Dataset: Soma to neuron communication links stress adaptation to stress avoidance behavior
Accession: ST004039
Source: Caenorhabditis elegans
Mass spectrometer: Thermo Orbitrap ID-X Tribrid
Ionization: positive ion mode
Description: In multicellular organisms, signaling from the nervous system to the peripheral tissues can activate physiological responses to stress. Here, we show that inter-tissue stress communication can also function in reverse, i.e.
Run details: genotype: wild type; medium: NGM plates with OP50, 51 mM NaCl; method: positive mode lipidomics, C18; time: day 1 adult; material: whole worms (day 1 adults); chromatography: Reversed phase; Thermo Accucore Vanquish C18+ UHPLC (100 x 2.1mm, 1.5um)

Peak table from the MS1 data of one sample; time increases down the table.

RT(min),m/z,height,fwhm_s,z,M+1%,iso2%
20.12,746.7022,7.4e5,11,1,56,-
20.12,789.7522,7.2e5,6,-,-,-
20.12,802.7644,7.0e5,6,-,-,-
20.12,934.7764,5.7e5,11,-,-,-
20.12,446.3111,4.3e5,87,-,-,-
20.12,922.7787,4.2e5,6,-,-,-
20.12,909.6937,3.5e5,8,-,-,-
20.12,996.8005,2.8e5,8,1,85,-
20.12,430.3162,2.4e5,85,-,-,-
20.12,1125.9497,2.2e5,8,-,-,-
20.12,1013.8935,2.0e5,11,-,-,-
20.14,719.7023,2.2e6,6,-,-,-
20.14,654.6395,1.9e6,5,1,45,-
20.14,822.7544,1.7e6,9,1,63,-
20.14,724.7177,1.4e6,5,1,51,-
20.14,637.6128,1.3e6,5,-,-,-
20.14,781.7113,1.3e6,9,1,24,-
20.14,666.6395,1.2e6,6,-,-,-
20.17,920.8267,1.9e6,9,1,62,-
20.17,994.8186,7.3e5,6,1,66,-
20.17,948.8572,6.2e5,21,1,64,-
20.17,859.6784,4.2e5,6,-,-,-
20.17,838.7489,3.3e5,11,-,-,-
20.17,1095.9396,3.3e5,12,1,64,-
20.17,833.6624,2.4e5,11,-,-,-
20.17,849.7372,2.3e5,14,-,-,-
20.19,930.8110,2.0e6,9,1,72,-
20.19,732.7229,1.7e6,6,1,47,-
20.19,894.8102,1.2e6,8,1,79,-
20.19,820.7285,1.1e6,6,-,-,-
20.19,899.7895,7.7e5,12,-,-,-
20.19,958.8428,6.5e5,52,-,-,-
20.19,948.7908,5.3e5,14,-,-,-
20.19,970.8434,4.3e5,9,-,-,-
20.19,1001.8921,4.1e5,9,-,-,-
20.19,935.7094,3.6e5,8,-,-,-
20.19,1014.9048,2.3e5,15,-,-,-
20.22,492.4046,1.7e6,69,-,-,-
20.22,988.8320,8.2e5,14,1,72,-
20.22,1000.8323,7.4e5,14,1,81,-
20.22,974.8733,6.8e5,14,1,70,-
20.22,795.6471,4.9e5,8,1,63,-
20.22,744.6860,4.5e5,11,1,44,-
20.22,730.7071,4.1e5,8,-,-,-
20.22,1000.8885,3.9e5,23,-,-,-
20.22,420.2955,2.4e5,47,-,-,-
20.22,448.3267,2.2e5,79,-,-,-
20.22,372.2744,1.9e5,142,-,-,-
20.22,1113.9473,1.9e5,18,-,-,-
20.24,950.8169,2.3e6,12,1,55,-
20.24,886.7846,1.3e6,15,1,57,-
20.24,1014.8480,1.0e6,9,1,71,-
20.24,910.7754,1.0e6,14,-,-,-
20.24,810.7545,9.7e5,5,1,51,-
20.24,996.8330,7.8e5,8,-,-,-
20.24,885.6937,4.1e5,11,1,79,-
20.24,390.2850,3.1e5,67,-,-,-
20.24,1020.8351,2.6e5,6,-,-,-
20.24,923.7093,2.3e5,8,1,90,-
20.24,527.4347,2.3e5,73,-,-,-
20.27,972.8005,1.7e6,8,1,72,-
20.27,1028.8623,4.7e5,20,1,72,-
20.27,962.8708,4.1e5,41,-,-,-
20.27,783.6463,3.8e5,15,-,-,-
20.27,1012.8888,1.8e5,32,-,-,-
20.29,970.7855,1.7e6,8,-,-,-
20.29,781.7011,1.0e6,6,-,-,-
20.29,736.7186,8.7e5,11,-,-,-
20.29,736.7539,8.4e5,12,1,47,-
20.29,776.7492,7.6e5,8,1,50,-
20.29,872.7603,7.4e5,9,-,-,-
20.29,908.8225,6.7e5,14,1,72,29
20.29,666.6758,6.2e5,8,1,37,-
20.29,722.6846,6.1e5,6,-,-,-
20.29,493.4081,5.9e5,72,-,-,-
20.29,847.6780,4.6e5,9,-,-,-
20.29,406.2798,4.2e5,75,-,-,-
20.29,685.6098,3.9e5,8,-,-,-
20.29,734.7019,3.7e5,12,-,-,-
20.29,358.2588,2.2e5,67,-,-,-
20.29,571.4609,2.1e5,56,-,-,-
20.32,912.8007,2.0e6,14,1,73,-
20.32,479.3925,1.2e6,79,-,-,-
20.32,925.8042,9.6e5,8,-,-,-
20.32,750.7678,5.7e5,8,-,-,-
20.32,765.5777,3.6e5,66,-,-,-
20.32,434.3111,2.6e5,72,-,-,-
20.32,464.3217,2.4e5,69,-,-,-
20.32,518.3322,2.0e5,31,-,-,-
20.32,458.3112,1.9e5,78,-,-,-
20.34,984.8008,1.9e6,5,1,68,31
20.34,1026.8469,8.1e5,9,-,-,-
20.34,988.8890,7.0e5,14,1,58,-
20.34,1040.8621,4.7e5,9,-,-,-
20.34,809.6627,4.3e5,8,-,-,-
20.34,418.2799,3.3e5,198,-,-,-
20.34,835.6773,3.1e5,6,-,-,-
20.34,476.3216,3.1e5,58,-,-,-
20.34,492.3165,2.2e5,125,-,-,-
20.37,755.6953,2.0e6,6,1,36,-
20.37,936.7918,1.2e6,8,-,-,-
20.37,824.7704,8.9e5,8,1,58,-
20.37,911.7094,5.1e5,8,-,-,-
20.37,984.8337,3.3e5,11,-,-,-
20.40,934.8412,1.6e6,8,1,62,19
20.40,1469.3422,8.2e5,8,-,-,-
20.40,1443.3283,7.1e5,6,-,-,-
20.40,1010.8490,5.2e5,6,-,-,-
20.40,963.8773,3.2e5,15,-,-,-
20.40,771.6466,2.1e5,11,-,-,-
20.40,430.2799,2.1e5,196,-,-,-
20.42,996.8345,2.2e6,6,1,65,-
20.42,721.7251,1.4e6,8,-,-,-
20.42,1097.9554,1.1e6,6,1,52,-
20.42,651.6284,1.0e6,5,-,-,-
20.42,718.7070,9.2e5,8,-,-,-
20.42,1083.9398,7.0e5,8,1,71,-
20.42,873.6945,5.1e5,6,1,59,-
20.42,797.6625,3.6e5,8,-,-,-
20.42,861.6934,2.0e5,11,-,-,-
20.45,675.6647,2.2e6,6,1,53,-
20.45,668.6553,2.0e6,6,1,44,-
20.45,1004.8635,2.0e6,6,1,93,-
20.45,720.7218,1.7e6,6,-,-,-
20.45,738.7333,1.7e6,6,-,-,-
20.45,961.8026,1.4e6,9,-,-,-
20.45,748.7177,1.4e6,6,1,59,-
20.45,703.6598,1.0e6,6,-,-,-
20.45,1002.8479,6.8e5,12,1,90,-
20.45,733.7227,5.7e5,14,-,-,-
20.45,806.7866,5.2e5,5,-,-,-
20.45,976.8870,2.8e5,43,1,71,-
20.45,474.3061,2.1e5,70,-,-,-
20.45,688.5203,2.0e5,69,-,-,-
20.45,1015.9089,2.0e5,21,-,-,-
20.47,973.8037,8.0e5,11,-,-,-
20.47,746.7020,6.4e5,6,1,34,-
20.47,1002.9034,3.4e5,34,-,-,-
20.47,615.4871,2.0e5,121,-,-,-
20.47,659.5137,1.9e5,8,-,-,-
20.47,950.8686,1.8e5,17,-,-,-
20.50,998.8496,1.3e6,6,1,68,-
20.50,1016.8642,9.1e5,9,1,65,-
20.50,810.7462,8.8e5,9,-,-,-
20.50,974.8169,8.5e5,9,1,87,-
20.50,1030.8792,5.7e5,5,1,55,-
20.50,1085.9536,5.3e5,9,1,67,-
20.50,986.8162,5.1e5,9,1,80,-
20.50,887.7089,4.1e5,9,-,-,-
20.50,438.3788,4.0e5,128,-,-,-
20.50,1004.9180,1.9e5,17,-,-,-
20.52,734.7386,1.7e6,6,1,68,-
20.52,689.6801,1.1e6,5,-,-,-
20.55,752.7489,1.2e6,6,1,46,-
20.55,750.7689,7.2e5,9,-,-,-
20.55,665.6443,6.4e5,6,-,-,-
20.55,823.6788,4.6e5,14,1,78,-
20.55,849.6936,3.2e5,11,1,60,-
20.55,900.7131,2.9e5,14,-,-,-
20.55,1016.9200,2.2e5,9,-,-,-
20.55,875.7081,2.1e5,15,-,-,-
20.55,490.3010,1.9e5,49,-,-,-
20.57,764.7839,3.5e5,9,-,-,-
20.57,876.7680,2.9e5,8,-,-,-
20.57,672.5253,2.8e5,43,-,-,-
20.60,666.6397,5.8e5,6,1,61,-
20.60,913.7248,4.4e5,8,-,-,-
20.60,263.2692,1.9e5,47,-,-,-
20.60,663.4531,1.8e5,18,-,-,-
20.65,734.7020,1.4e6,6,1,53,-
20.65,749.7130,6.8e5,6,-,-,-
20.65,832.6861,4.7e5,12,-,-,-
20.65,837.6931,3.2e5,14,1,52,-
20.65,863.7082,3.0e5,6,-,-,-
20.68,1018.8784,9.4e5,9,1,74,-
20.70,360.2379,2.7e5,14,-,-,-
20.73,806.7958,2.3e6,9,-,-,-
20.73,750.7329,1.4e6,8,-,-,-
20.73,748.7180,6.4e5,9,-,-,-
20.73,752.7433,2.8e5,11,-,-,-
20.73,889.7245,2.0e5,6,-,-,-
20.75,720.7225,1.3e6,6,-,-,-
20.75,790.8011,1.1e6,6,-,-,-
20.75,804.8159,9.1e5,8,-,-,-
20.75,846.7007,6.4e5,11,-,-,-
20.75,766.7640,6.3e5,9,-,-,-
20.78,813.6943,4.6e5,5,-,-,-
20.78,851.7096,3.6e5,11,-,-,-
20.80,1008.8925,1.0e6,15,-,-,-
20.80,549.4874,2.5e5,17,-,-,-
20.85,964.8314,1.9e6,8,-,-,-
20.85,962.8164,1.7e6,9,1,61,-
20.85,1020.8951,1.3e6,6,1,82,-
20.85,868.8234,5.5e5,8,-,-,-
20.85,383.3308,2.6e5,23,-,-,-
20.85,827.7095,1.8e5,9,-,-,-
20.88,839.7097,5.5e5,6,1,48,-
20.88,682.6708,3.4e5,5,-,-,-
20.91,983.8821,2.1e6,17,-,-,-
20.91,694.6705,9.9e5,8,1,35,-
20.93,996.8949,2.2e6,8,1,83,-
20.93,895.8501,1.4e6,8,-,-,-
20.93,881.8337,1.4e6,14,1,26,-
20.93,736.7180,6.4e5,8,1,46,-
20.93,853.7244,6.3e5,5,-,-,-
20.96,900.8767,1.4e6,5,-,-,-
20.96,858.8317,9.2e5,9,-,-,-
20.96,828.7921,7.4e5,5,-,-,-
20.96,1009.8974,6.5e5,9,-,-,-
20.96,860.7257,6.2e5,12,-,-,-
20.98,708.6859,1.6e6,8,-,-,-
20.98,865.7252,4.7e5,11,1,56,-
20.98,778.7647,3.8e5,8,-,-,-
20.98,1022.9065,3.5e5,17,-,-,-
20.98,575.5031,2.8e5,26,-,-,-
21.01,879.7404,4.9e5,9,-,-,-
21.03,880.7440,4.9e5,5,-,-,-
21.03,589.5187,2.7e5,11,-,-,-
21.11,1010.9106,1.0e6,8,1,65,-
21.11,867.7407,4.3e5,5,1,52,-
21.11,1023.9128,3.3e5,20,-,-,-
21.14,909.8658,8.0e5,12,1,39,-
21.14,1024.9257,5.8e5,6,1,65,-
21.16,908.8054,2.5e5,9,1,75,-
21.24,907.7707,3.9e5,5,1,49,-
21.24,896.8050,3.1e5,12,-,-,-
21.26,1012.9259,1.6e6,9,1,62,-
21.26,916.8923,6.4e5,11,-,-,-
21.26,910.8216,5.1e5,8,1,75,-
21.29,966.8474,1.2e6,6,1,64,-
21.29,923.8826,9.3e5,9,-,-,-
21.29,884.8056,2.7e5,8,-,-,-
21.29,922.7911,2.2e5,8,-,-,-
21.29,1038.9407,2.0e5,17,-,-,-
21.31,968.8636,1.2e6,14,1,66,-
21.31,937.8970,8.7e5,14,1,35,-
21.31,895.7713,4.2e5,11,1,61,-
21.31,266.2437,2.2e5,20,-,-,-
21.31,904.7586,2.2e5,12,-,-,-
21.34,980.8617,8.6e5,9,1,73,-
21.34,909.7874,3.0e5,11,1,51,-
21.34,846.7901,1.9e5,12,-,-,-
21.36,886.8222,1.1e6,11,1,60,-
21.36,872.8064,9.0e5,8,1,71,-
21.36,898.8213,6.4e5,9,1,61,-
21.36,904.8894,4.4e5,9,-,-,-
21.36,921.7871,2.7e5,9,-,-,-
21.36,746.5623,1.8e5,177,-,-,-
21.39,1026.9413,7.0e5,14,1,79,-
21.39,935.8034,3.3e5,6,-,-,-
21.42,848.8061,1.1e6,8,1,52,-
21.42,982.8789,8.7e5,14,1,87,-
21.42,1040.9573,5.8e5,11,1,104,-
21.42,912.8374,4.8e5,14,1,77,-
21.42,834.7906,3.3e5,12,1,58,-
21.42,924.8373,3.1e5,9,1,61,-
21.44,951.9122,8.0e5,15,1,33,14
21.44,329.2468,2.0e5,37,-,-,-
21.47,860.8065,1.2e6,8,1,70,-
21.47,836.8060,1.0e6,8,1,60,-
21.47,994.8796,9.9e5,6,1,69,-
21.47,965.9260,5.9e5,20,1,39,-
21.47,923.8023,2.4e5,11,1,91,-
21.47,984.9309,2.0e5,11,1,84,-
21.49,914.8530,2.0e6,9,1,66,-
21.49,900.8377,1.9e6,12,1,70,-
21.49,958.9146,1.5e6,8,1,76,-
21.52,850.8221,1.9e6,8,1,68,21
21.52,972.9310,1.4e6,8,1,75,-
21.52,1008.8937,3.9e5,8,1,79,-
21.52,540.4469,3.6e5,302,-,-,-
21.52,1054.9734,3.5e5,9,1,70,-
21.52,589.5188,3.3e5,6,-,-,-
21.52,921.8997,3.0e5,14,-,-,-
21.52,940.8686,2.6e5,12,1,56,-
21.54,1042.9731,2.1e6,9,1,82,-
21.54,996.8947,1.1e6,9,1,76,-
21.54,986.9465,7.3e5,14,1,67,-
21.54,926.8536,5.5e5,14,1,49,-
21.54,468.3894,4.1e5,206,-,-,-
21.54,502.3163,2.6e5,44,-,-,-
21.54,688.5203,2.1e5,325,-,-,-
21.57,928.8687,1.1e6,12,1,69,-
21.57,859.8119,3.9e5,6,-,-,-
21.57,577.5552,3.6e5,6,1,34,-
21.57,584.4731,3.2e5,318,-,-,-
21.57,938.8223,2.9e5,8,-,-,-
21.57,937.8190,2.9e5,8,-,-,-
21.57,385.3464,2.5e5,319,-,-,-
21.57,424.3633,2.3e5,60,-,-,-
21.57,881.7936,2.2e5,6,-,-,-
21.57,571.4609,2.2e5,301,1,28,-
21.59,895.8508,1.8e6,9,1,37,13
21.59,764.5740,6.7e5,84,-,-,-
21.59,482.4050,6.3e5,298,-,-,-
21.59,1010.9107,4.9e5,17,1,72,-
21.59,614.4836,4.8e5,313,-,-,-
21.59,556.4418,4.3e5,296,1,33,-
21.59,512.4155,4.1e5,317,1,34,-
21.59,496.4207,3.9e5,309,-,-,-
21.59,263.2692,3.5e5,294,1,15,-
21.59,257.1682,3.5e5,292,-,-,-
21.59,591.5711,2.4e5,12,-,-,-
21.62,974.9460,1.3e6,12,-,-,-
21.62,1022.9101,7.9e5,8,1,61,-
21.62,1056.9885,6.8e5,11,1,75,-
21.62,951.8353,3.9e5,8,-,-,-
21.62,952.8384,3.8e5,8,-,-,-
21.62,600.4680,3.1e5,303,-,-,-
21.62,628.4993,3.0e5,305,-,-,-
21.62,452.3946,2.9e5,94,-,-,-
21.64,998.9106,2.0e6,9,1,66,-
21.64,1036.9259,6.5e5,8,1,80,-
21.64,934.9108,6.0e5,12,1,61,15
21.64,910.8705,5.2e5,8,1,23,-
21.64,894.8747,1.7e5,8,-,-,-
21.67,1005.9603,2.0e6,14,1,38,11
21.67,944.8997,1.1e6,8,-,-,-
21.67,942.8848,6.6e5,8,1,76,-
21.67,948.9309,5.2e5,8,1,78,35
21.67,256.2634,4.5e5,299,-,-,-
21.67,1000.9622,4.5e5,8,1,66,-
21.67,702.5360,2.6e5,303,-,-,-
21.67,957.9012,2.4e5,12,-,-,-
21.67,956.9003,2.4e5,12,-,-,-
21.69,879.8565,1.7e6,9,1,34,8
21.69,1019.9757,1.5e6,9,1,36,10
21.69,1024.9252,6.8e5,11,1,58,-
21.69,570.4574,6.0e5,308,-,-,-
21.69,644.4943,2.6e5,305,-,-,-
21.69,939.8346,2.3e5,8,1,91,32
21.69,1071.0043,2.2e5,14,1,96,-
21.69,663.4533,1.8e5,239,-,-,-
21.69,1467.2549,1.8e5,9,1,82,-
21.72,1012.9261,1.0e6,9,1,70,-
21.72,975.9498,1.0e6,12,-,-,-
21.72,526.4312,6.5e5,301,1,40,-
21.72,1038.9398,4.4e5,14,1,82,-
21.72,965.8512,3.0e5,11,1,85,-
21.72,1481.2704,2.1e5,9,1,103,-
21.75,988.9618,8.9e5,6,1,71,-
21.75,945.9016,6.3e5,15,-,-,-
21.75,924.8838,3.4e5,17,-,-,-
21.75,909.8244,2.7e5,6,1,68,-
21.77,1044.9886,2.2e6,12,1,70,29
21.77,977.9291,1.9e6,21,-,-,-
21.77,1050.9415,5.2e5,12,1,65,-
21.77,750.5582,5.2e5,293,1,60,-
21.77,460.3632,4.1e5,296,-,-,-
21.80,1059.0045,1.0e6,9,1,89,38
21.80,1064.9573,4.4e5,6,1,67,-
21.80,979.8662,3.4e5,6,1,78,-
21.80,1483.2838,2.1e5,9,1,74,44
21.80,963.9473,1.9e5,17,1,42,-
21.80,483.4085,1.9e5,199,-,-,-
21.80,1495.2863,1.8e5,12,1,104,77
21.80,953.8515,1.8e5,9,-,-,-
21.82,1014.9422,2.1e6,9,1,83,-
21.82,919.8874,1.6e6,18,1,52,26
21.82,1026.9419,6.5e5,15,1,83,-
21.82,946.9151,5.9e5,9,1,55,-
21.82,874.7856,4.6e5,60,-,-,-
21.82,658.5099,3.7e5,323,-,-,-
21.82,877.8050,3.5e5,53,-,-,-
21.82,834.7548,1.8e5,64,-,-,-
21.82,1085.0209,1.8e5,8,1,77,-
21.85,392.2875,1.6e6,290,1,12,2
21.85,1263.1870,1.1e6,6,1,99,50
21.85,1033.9898,5.3e5,18,1,38,9
21.85,1040.9577,5.2e5,8,1,73,-
21.85,1052.9556,3.2e5,15,1,71,-
21.85,967.8674,2.5e5,8,1,70,19
21.85,284.2947,2.5e5,288,-,-,-
21.85,672.5256,1.7e5,335,-,-,-
21.87,991.9454,1.4e6,17,-,-,-
21.87,1048.0063,3.6e5,14,1,40,-
21.87,1054.9722,2.9e5,17,1,72,-
21.87,1214.0854,2.1e5,5,1,44,-
21.87,1066.9718,1.9e5,14,1,75,-
21.90,993.8823,2.0e5,11,1,86,-
21.95,1028.9576,1.5e6,14,1,85,-
21.95,279.1590,7.7e5,290,-,-,-
21.95,1073.0208,5.1e5,12,1,74,34
21.95,464.3733,5.0e5,287,1,33,-
21.95,1239.0988,3.9e5,6,1,80,-
21.95,1007.8977,2.4e5,8,1,73,33
21.97,288.2532,7.6e5,287,-,-,-
21.97,1253.1146,5.6e5,6,1,84,38
21.97,1056.9884,3.6e5,21,1,92,-
21.97,1087.0364,3.4e5,9,1,86,32
22.00,1042.9734,1.0e6,8,1,83,-
22.00,920.9001,3.7e5,6,1,60,-
22.00,1267.1298,3.5e5,6,1,77,38
22.00,1071.0051,2.6e5,8,-,-,-
22.00,1068.9893,1.8e5,8,1,97,-
22.05,1005.9607,1.0e6,18,1,37,-
22.05,1331.2496,2.1e5,6,1,117,-
22.05,1241.1129,2.0e5,8,1,89,46
22.15,1281.1460,2.9e5,6,1,97,47
22.15,1072.0059,2.4e5,8,-,-,-
